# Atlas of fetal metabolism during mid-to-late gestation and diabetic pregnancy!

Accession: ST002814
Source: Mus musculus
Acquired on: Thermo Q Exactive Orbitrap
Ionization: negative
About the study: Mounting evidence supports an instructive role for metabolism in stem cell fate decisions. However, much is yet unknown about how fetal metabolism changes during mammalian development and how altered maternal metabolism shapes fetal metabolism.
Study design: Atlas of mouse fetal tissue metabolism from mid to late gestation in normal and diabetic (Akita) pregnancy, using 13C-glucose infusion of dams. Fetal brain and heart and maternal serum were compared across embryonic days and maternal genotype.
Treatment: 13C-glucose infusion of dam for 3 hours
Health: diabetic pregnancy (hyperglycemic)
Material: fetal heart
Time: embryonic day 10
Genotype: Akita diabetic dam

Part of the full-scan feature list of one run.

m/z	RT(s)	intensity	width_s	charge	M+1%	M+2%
152.020	366	1.0e5	25	-	-	-
212.023	366	8.8e4	22	-	-	-
154.024	366	8.2e4	35	-	-	-
131.045	366	7.2e4	22	-	-	-
242.040	366	6.4e4	22	-	-	-
88.039	366	6.1e4	32	-	-	-
413.135	366	5.6e4	22	-	-	-
420.144	366	4.6e4	32	-	-	-
171.076	366	4.5e4	63	-	-	-
232.924	366	4.0e4	42	-	-	-
218.022	366	3.5e4	23	-	-	-
205.082	366	3.5e4	23	-	-	-
214.071	366	3.2e4	35	-	-	-
309.599	366	2.8e4	23	-	-	-
174.040	366	2.3e4	35	-	-	-
247.082	366	2.3e4	89	-	-	-
160.060	366	2.2e4	32	-	-	-
180.032	366	2.1e4	41	-	-	-
163.039	366	2.0e4	35	-	-	-
329.124	366	1.9e4	48	-	-	-
163.014	366	1.8e4	35	-	-	-
194.939	366	1.8e4	38	-	-	-
172.060	366	1.6e4	32	-	-	-
195.015	366	1.6e4	29	-	-	-
120.065	369	3.2e5	26	-	-	-
252.108	369	1.6e5	23	-	-	-
354.031	369	1.5e5	19	1	13	-
183.029	369	6.9e4	54	-	-	-
194.905	369	5.8e4	22	-	-	-
270.065	369	5.4e4	26	-	-	-
116.927	369	5.2e4	19	-	-	-
244.119	369	2.9e4	92	-	-	-
277.086	369	2.8e4	19	-	-	-
110.035	369	2.7e4	16	-	-	-
174.954	369	2.6e4	42	-	-	-
185.027	369	2.6e4	104	-	-	-
436.122	369	2.1e4	19	-	-	-
361.055	369	2.0e4	16	-	-	-
160.948	369	1.7e4	45	-	-	-
86.023	369	1.7e4	63	-	-	-
341.171	372	2.2e5	22	1	18	-
182.955	372	1.0e5	67	-	-	-
182.955	372	1.0e5	51	-	-	-
363.153	372	7.3e4	19	-	-	-
336.060	372	7.1e4	26	-	-	-
224.039	372	3.5e4	19	-	-	-
145.061	372	3.4e4	35	-	-	-
339.191	372	3.1e4	13	-	-	-
242.103	372	2.8e4	98	-	-	-
182.946	372	2.7e4	51	-	-	-
180.534	372	2.7e4	16	-	-	-
552.258	372	2.6e4	16	-	-	-
141.091	372	2.3e4	45	-	-	-
620.205	372	2.2e4	13	-	-	-
162.022	372	2.1e4	13	-	-	-
304.080	372	2.1e4	13	-	-	-
112.014	372	1.9e4	13	-	-	-
233.066	372	1.8e4	32	-	-	-
94.976	372	1.7e4	51	-	-	-
261.149	372	1.5e4	29	-	-	-
155.020	376	1.4e5	19	-	-	-
323.098	376	7.6e4	29	-	-	-
167.012	376	6.1e4	23	-	-	-
154.946	376	6.0e4	42	-	-	-
264.089	376	5.2e4	19	-	-	-
205.071	376	4.9e4	29	-	-	-
362.077	376	4.9e4	22	-	-	-
225.037	376	3.7e4	19	-	-	-
162.040	376	3.5e4	35	-	-	-
502.276	376	3.2e4	13	-	-	-
201.087	376	3.1e4	19	-	-	-
263.077	376	2.3e4	29	-	-	-
325.143	376	2.0e4	16	-	-	-
176.055	376	1.7e4	19	-	-	-
173.008	376	1.5e4	25	-	-	-
122.023	376	1.4e4	26	-	-	-
155.993	379	1.9e5	32	-	-	-
139.042	379	1.9e5	26	-	-	-
141.016	379	1.4e5	26	-	-	-
137.985	379	1.3e5	23	1	11	-
220.118	379	1.2e5	26	-	-	-
485.281	379	1.1e5	13	-	-	-
73.028	379	1.1e5	35	-	-	-
138.039	379	9.9e4	26	-	-	-
327.159	379	9.1e4	26	-	-	-
185.006	379	8.6e4	26	-	-	-
158.117	379	7.7e4	26	-	-	-
262.129	379	7.6e4	19	-	-	-
99.044	379	6.4e4	35	-	-	-
547.207	379	5.7e4	32	-	-	-
137.035	379	5.7e4	23	-	-	-
203.103	379	5.0e4	26	-	-	-
160.097	379	5.0e4	26	-	-	-
169.049	379	3.9e4	32	-	-	-
383.203	379	3.6e4	17	-	-	-
166.017	379	3.5e4	51	-	-	-
417.151	379	3.4e4	16	-	-	-
198.076	379	3.3e4	26	-	-	-
83.012	379	3.1e4	26	-	-	-
130.013	379	2.6e4	23	-	-	-
